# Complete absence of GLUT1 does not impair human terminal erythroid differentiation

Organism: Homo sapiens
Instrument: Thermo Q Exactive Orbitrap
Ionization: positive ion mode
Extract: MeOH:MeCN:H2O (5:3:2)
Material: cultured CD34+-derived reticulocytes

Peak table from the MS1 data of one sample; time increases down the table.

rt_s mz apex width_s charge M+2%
197 98.0480 1.6e4 8 - -
197 101.0351 1.4e4 3 - -
197 74.0483 1.4e4 6 - -
197 114.0665 1.3e4 33 - -
197 86.0374 1.2e4 3 - -
197 93.0453 1.0e4 11 - -
197 804.2626 1.0e4 3 - -
197 73.0769 9.1e3 14 - -
197 90.0556 8.6e3 35 - -
197 117.1025 8.1e3 31 - -
197 153.0895 8.0e3 16 - -
197 176.1056 7.3e3 3 - -
197 127.0503 7.1e3 5 - -
197 174.0900 6.6e3 9 - -
197 806.2613 5.7e3 3 - -
197 154.1168 5.5e3 4 - -
197 746.5661 5.0e3 5 - -
197 147.9773 4.9e3 8 - -
198 256.2632 1.7e5 3 1 -
198 106.0404 8.7e3 29 - -
198 191.0926 5.8e3 4 - -
198 130.0863 6.9e3 28 - -
198 173.2012 6.2e3 12 - -
198 242.8474 5.0e3 4 - -
199 816.5466 1.4e4 33 - -
199 813.5185 1.0e4 32 - -
199 170.1538 8.5e3 53 - -
199 559.1308 7.4e3 20 - -
199 142.1106 6.9e3 28 - -
199 429.3725 6.9e3 4 - -
199 525.3742 5.6e3 5 - -
199 768.4900 5.0e3 8 - -
199 819.6036 4.8e3 3 - -
200 367.3355 2.2e4 4 1 -
200 153.0770 1.2e4 76 - -
200 595.4327 1.2e4 4 - -
200 398.3401 1.1e4 16 - -
200 797.5231 8.9e3 20 - -
200 818.5603 6.0e3 5 - -
200 483.3272 6.0e3 8 - -
200 512.4152 5.8e3 7 - -
200 148.0967 5.5e3 8 - -
200 117.1389 5.0e3 10 - -
201 89.5072 1.4e4 3 - -
201 798.5339 1.2e4 19 1 -
201 102.0748 9.0e3 32 - -
201 193.1447 7.4e3 21 - -
201 729.5893 7.0e3 27 - -
201 111.0750 5.9e3 13 - -
201 311.2554 5.6e3 4 - -
201 794.5674 3.0e4 31 - -
201 812.5147 1.8e4 27 - -
201 862.5087 1.4e4 30 1 -
201 354.3182 1.4e4 17 - -
201 241.1407 1.3e4 35 - -
201 873.5406 8.3e3 17 - -
201 771.5671 5.5e3 6 - -
201 242.9252 4.7e3 4 - -
202 267.1853 1.2e4 23 - -
202 496.4202 6.4e3 23 - -
202 115.5740 7.7e3 23 - -
203 336.3256 3.4e4 3 - -
203 817.5512 9.3e3 17 - -
203 728.5564 9.5e3 35 - -
203 89.0716 7.4e3 27 - -
203 146.1175 5.4e3 13 - -
203 822.5331 5.3e3 4 - -
203 172.1524 5.3e3 3 - -
204 787.5065 1.4e4 15 - -
204 800.5513 1.0e4 36 - -
204 811.5012 6.4e3 9 - -
204 813.6167 5.7e3 6 - -
204 385.2920 5.4e3 7 - -
204 748.6169 5.3e3 7 - -
204 764.5210 6.0e4 18 - -
204 204.1231 1.1e4 88 - -
204 497.3427 6.7e3 5 - -
205 284.2944 1.6e4 3 - -
205 254.1567 1.4e4 51 - -
205 706.5910 6.3e3 17 - -
206 786.5031 2.9e4 18 - -
206 765.5244 2.9e4 21 - -
206 152.1181 2.7e4 30 - -
206 795.5714 1.8e4 28 - -
206 159.0665 9.7e3 32 - -
206 180.0767 6.8e3 7 - -
206 518.3214 6.7e3 11 - -
206 112.0873 1.6e5 31 - -
206 140.1181 3.1e4 16 - -
206 114.1029 2.5e4 9 - -
206 955.5889 2.1e4 3 1 -
206 86.0607 1.6e4 27 - -
206 154.1338 1.5e4 29 - -
206 89.5074 1.5e4 12 - -
206 137.1073 9.7e3 33 - -
206 130.0975 7.5e3 31 - -
206 191.1285 7.2e3 20 - -
206 790.6207 5.0e3 3 - -
207 111.0920 1.8e5 16 - -
207 126.1027 1.6e5 16 - -
207 110.0716 1.0e5 30 - -
207 74.0609 5.0e4 32 - -
207 155.1290 4.1e4 10 - -
207 150.1026 3.2e4 10 - -
207 167.1290 3.1e4 16 - -
207 125.1075 2.6e4 16 - -
207 180.1242 1.3e4 23 - -
207 115.0869 1.2e4 30 - -
207 181.1446 1.2e4 30 - -
207 808.4850 9.6e3 13 - -
207 785.6492 8.2e3 25 - -
207 468.3891 7.4e3 32 - -
207 129.1217 7.4e3 5 - -
207 452.3942 7.2e3 11 - -
207 172.9563 6.0e3 8 - -
207 73.0292 5.6e3 12 - -
207 840.5711 5.6e3 5 - -
207 144.1019 5.4e3 8 - -
207 445.1197 4.9e3 7 - -
207 101.0714 1.7e5 34 - -
207 153.1134 7.4e4 10 1 -
207 151.0979 4.6e4 10 - -
207 192.1242 1.7e4 10 - -
207 202.1087 1.5e4 9 - -
207 179.1290 1.5e4 17 - -
207 97.0402 1.2e4 28 - -
207 178.1086 1.0e4 31 - -
207 190.1085 9.4e3 29 - -
207 717.5893 7.3e3 19 - -
207 200.9722 7.3e3 23 - -
207 770.5084 7.3e3 37 - -
207 381.3290 7.2e3 30 - -
207 164.1434 7.2e3 47 - -
207 193.1311 6.7e3 14 - -
207 329.7715 5.3e3 6 - -
207 819.6021 5.0e3 5 - -
207 759.2216 5.0e3 4 - -
208 496.3391 2.0e4 10 - -
208 298.3101 1.7e4 3 - -
208 127.0867 1.6e4 33 - -
208 123.0748 1.2e4 18 - -
208 698.5282 7.2e3 7 - -
208 188.0927 7.2e3 21 - -
208 110.5221 7.1e3 7 - -
208 208.8908 6.7e3 20 - -
208 137.0709 6.1e3 6 - -
208 173.0822 4.7e3 5 - -
208 578.3806 1.2e4 6 - -
208 121.0762 9.9e3 32 - -
208 218.1035 8.4e3 19 - -
208 168.1130 6.3e3 12 - -
208 267.1564 6.0e3 15 - -
208 132.9872 5.2e3 8 - -
209 150.0899 9.2e3 16 - -
209 98.0606 8.0e3 25 - -
209 224.9880 6.6e3 3 - -
209 163.0977 1.7e5 10 - -
209 165.0771 2.0e4 11 - -
209 90.0920 1.9e4 85 - -
209 111.0556 1.7e4 30 - -
209 142.0610 1.2e4 27 - -
209 136.0506 8.2e3 5 - -
209 176.1057 7.3e3 10 - -
210 195.0877 4.8e3 3 - -
210 142.1227 5.2e3 4 - -
211 312.3257 2.4e4 2 - -
211 461.3232 1.8e4 3 - -
211 484.3992 1.8e4 2 - -
211 814.5697 5.9e3 4 - -
211 233.1146 2.4e4 37 - -
211 213.1461 1.0e4 35 - -
211 758.2206 8.2e3 17 - -
211 185.0613 6.7e3 22 - -
211 675.5154 6.3e3 2 - -
211 131.5336 4.8e3 4 - -
212 463.1297 7.0e3 9 - -
212 644.5961 6.5e3 11 - -
212 666.5778 9.0e3 12 - -
212 383.3302 7.9e3 4 - -
212 424.3625 5.0e3 2 - -
213 415.3561 6.3e3 2 - -
213 864.5093 5.7e3 3 - -
214 84.0563 2.7e4 12 - -
214 123.0554 2.1e4 11 - -
214 105.0451 1.5e4 17 - -
214 142.0974 1.4e4 20 - -
214 385.1778 1.2e4 19 - -
214 156.0767 1.1e4 33 - -
214 79.0424 8.1e3 9 - -
214 817.5515 7.7e3 13 - -
214 761.5801 7.1e3 26 - -
214 93.0453 7.0e3 2 - -
214 257.1676 6.8e3 23 - -
214 747.5114 6.6e3 6 - -
214 154.0610 6.0e3 4 - -
214 148.0967 5.3e3 4 - -
214 138.1025 5.1e4 27 - -
214 527.3912 2.3e4 2 - -
214 108.0560 2.2e4 11 - -
214 123.0918 2.1e4 34 - -
214 127.1231 9.7e3 27 - -
214 206.0667 8.3e3 61 - -
214 128.0819 8.2e3 26 - -
214 727.5688 7.7e3 17 - -
214 88.0957 7.6e3 13 - -
214 158.0811 5.7e3 6 - -
215 179.0925 2.8e5 10 1 -
215 136.0869 7.9e4 11 1 -
215 137.0821 6.2e4 11 - -
215 161.0820 4.3e4 10 - -
215 135.0790 3.0e4 10 - -
215 160.0742 2.5e4 3 - -
215 101.1078 2.2e4 12 - -
215 134.0712 2.2e4 12 - -
215 154.0974 1.8e4 10 - -
215 135.0665 1.7e4 13 - -
215 202.1087 1.6e4 3 - -
215 94.0531 1.5e4 3 - -
215 125.0842 1.3e4 39 - -
215 166.1338 9.4e3 30 - -
215 196.1555 8.3e3 24 - -
215 385.2921 5.9e3 12 - -
215 109.0400 5.6e3 6 - -
215 122.0714 1.5e5 11 - -
215 124.0507 6.7e4 11 - -
215 70.0660 6.1e4 10 - -
215 138.0661 5.2e4 11 - -
215 82.0488 4.9e4 11 - -
215 120.0558 4.8e4 10 - -
215 112.0508 4.6e4 12 - -
215 121.0636 4.1e4 10 - -
215 152.0817 3.3e4 10 - -
215 483.3648 3.0e4 3 - -
215 86.0800 2.6e4 10 - -
215 173.0784 2.2e4 37 - -
215 197.1031 2.1e4 10 - -
215 387.3249 2.1e4 2 - -
215 169.1446 1.9e4 4 - -
215 164.1011 1.7e4 12 - -
215 84.0451 1.7e4 11 - -
215 200.0929 1.5e4 12 - -
215 139.0977 1.4e4 10 - -
215 112.0954 1.3e4 28 - -
215 177.0770 1.3e4 10 - -
215 127.1060 1.3e4 10 - -
215 150.0661 9.4e3 30 - -
215 401.3406 8.1e3 4 - -
215 127.0503 8.1e3 15 - -
215 90.5076 8.0e3 20 - -
215 176.1055 7.6e3 4 - -
215 191.0926 7.3e3 8 - -
215 98.0798 6.7e3 6 - -
215 133.0635 6.4e3 10 - -
215 261.0877 5.6e3 25 - -
215 167.0337 8.8e4 2 - -
215 71.0864 7.5e4 2 - -
215 471.2242 5.4e4 3 1 32
215 481.2528 5.3e4 3 1 -
215 121.0286 3.1e4 3 - -
215 301.1404 2.5e4 3 - -
215 195.1229 7.1e3 28 - -
215 111.0750 6.5e3 9 - -
216 279.1586 2.4e5 2 1 3
216 113.1327 6.3e4 2 - -
216 454.2917 5.4e4 2 - -
216 819.5156 5.1e4 2 1 -
216 190.0496 4.8e4 3 - -
216 798.5865 4.6e4 2 1 -
216 531.3896 4.2e4 4 1 -
216 340.3569 3.7e4 4 1 -
216 261.1483 2.8e4 2 - -
216 464.3730 2.2e4 3 - -
216 439.3384 2.0e4 2 - -
216 171.0993 7.5e3 35 - -
216 801.5560 6.4e3 16 - -
216 496.4202 5.7e3 4 - -
216 175.0980 1.8e4 11 - -
216 70.0489 9.7e3 35 - -
216 781.5905 8.3e3 26 - -
216 153.0894 6.8e3 9 - -
216 168.1130 6.7e3 5 - -
216 689.5577 6.1e3 5 - -
216 636.5318 5.9e3 2 - -
217 366.3725 5.5e4 4 1 -
217 371.3151 4.4e4 3 1 -
217 416.3728 3.3e4 3 - -
217 129.0659 1.4e4 19 - -
217 522.3547 1.0e4 11 - -
218 393.2974 1.4e5 3 1 -
218 518.3750 2.5e4 3 - -
218 495.2991 2.2e4 3 - -
218 473.3175 1.9e4 3 - -
218 103.0870 1.0e4 30 - -
218 312.3256 7.7e3 2 - -
218 110.0842 5.9e3 3 - -
218 717.5893 5.3e3 2 - -
218 217.1045 2.1e4 38 - -
218 130.0499 6.7e3 32 - -
218 702.5395 6.5e3 30 - -
219 87.0923 1.8e5 10 - -
219 128.1183 9.9e4 10 - -
219 99.0922 5.9e4 10 - -
219 113.1076 5.8e4 32 - -
219 194.1399 2.2e4 10 - -
219 773.5261 1.5e4 33 - -
219 142.1338 1.3e4 13 - -
219 113.0906 1.1e4 30 - -
219 73.0768 1.1e4 10 - -
219 856.2050 1.0e4 4 - -
219 208.1555 9.7e3 30 - -
219 100.0874 8.5e3 12 - -
219 878.2810 8.4e3 4 1 68
219 188.0927 6.6e3 8 - -
219 109.0764 5.0e4 6 - -
219 100.0592 2.1e4 11 - -
219 100.0510 1.7e4 16 - -
219 139.0501 8.4e3 29 - -
219 137.0249 6.6e3 27 - -
220 89.5073 1.1e4 4 - -
220 855.2049 9.9e3 5 - -
220 86.0373 8.7e3 9 - -
220 174.0899 7.3e3 16 - -
220 93.0453 6.7e3 4 - -
220 322.0770 5.5e3 5 - -
220 213.1095 1.3e5 37 1 -
220 471.3439 2.5e4 3 - -
220 850.2495 2.1e4 6 1 61
220 449.3618 1.9e4 3 - -
220 814.5325 1.7e4 15 - -
220 199.0939 1.6e4 34 - -
220 494.4200 1.0e4 2 - -
220 150.0899 9.6e3 10 - -
220 180.0765 7.8e3 9 - -
220 136.0505 7.1e3 9 - -
220 139.0865 6.2e3 18 - -
220 767.5756 6.0e3 4 - -
220 369.2972 5.9e3 14 - -
221 581.4644 4.8e4 3 1 -
221 559.4825 3.0e4 3 1 -
221 772.5226 3.0e4 35 - -
221 383.3302 2.2e4 3 - -
221 604.5401 1.5e4 2 - -
221 628.1936 9.8e3 13 - -
221 147.0664 8.7e3 30 - -
221 172.1524 6.5e3 4 - -
222 123.0792 2.6e5 10 - -
222 385.3458 2.2e5 4 1 5
222 82.0532 1.9e5 10 - -
222 426.3722 2.4e4 4 1 -
222 145.1011 1.3e4 3 - -
222 133.1012 1.2e4 4 - -
222 215.0889 1.1e4 36 - -
222 157.0834 1.0e4 36 - -
222 73.0292 5.1e3 3 - -
222 717.6353 1.2e4 6 - -
222 907.7705 8.1e3 2 - -
222 281.0507 7.4e3 8 - -
222 159.1168 7.2e3 3 - -
222 840.5078 5.6e3 4 - -
223 814.5698 8.5e3 9 - -
223 467.1013 2.1e5 3 1 22
223 462.1458 9.7e4 4 1 22
223 445.1194 4.6e4 5 1 21
223 258.1459 3.0e4 35 - -
223 213.0868 1.7e4 36 - -
223 483.0752 1.6e4 4 - -
223 146.1538 1.5e4 3 - -
223 684.2018 1.5e4 5 - -
223 138.9064 1.3e4 30 - -
223 685.2029 1.2e4 5 - -
223 815.5368 8.9e3 18 - -
224 69.0456 2.4e5 37 - -
224 955.5679 1.9e5 3 1 24
224 934.6387 1.5e5 3 1 20
224 184.0579 1.3e5 38 - -
224 171.1854 1.3e5 3 1 -
224 184.8887 1.2e5 2 - -
224 130.1591 1.1e5 4 1 -
224 330.2031 1.1e5 3 1 -
224 118.1229 1.0e5 4 - -
224 82.9456 1.0e5 31 - -
224 289.1766 8.0e4 3 1 -
224 88.1127 7.4e4 5 - -
224 362.9256 7.0e4 2 - -
224 105.9542 6.5e4 4 - -
224 116.1436 5.5e4 5 - -
224 107.9672 5.1e4 3 - -
224 150.1277 5.1e4 56 - -
224 133.9599 4.7e4 3 - -
224 252.8759 4.5e4 2 - -
224 115.1233 4.5e4 30 - -
224 194.1174 4.4e4 3 - -
224 248.1634 4.4e4 3 - -
224 962.6699 4.1e4 2 1 -
224 122.0966 3.8e4 57 - -
224 190.9017 3.8e4 9 - -
224 206.8937 3.6e4 3 - -
224 88.0763 3.6e4 34 - -
224 294.9384 3.2e4 2 - -
224 204.0977 3.1e4 8 - -
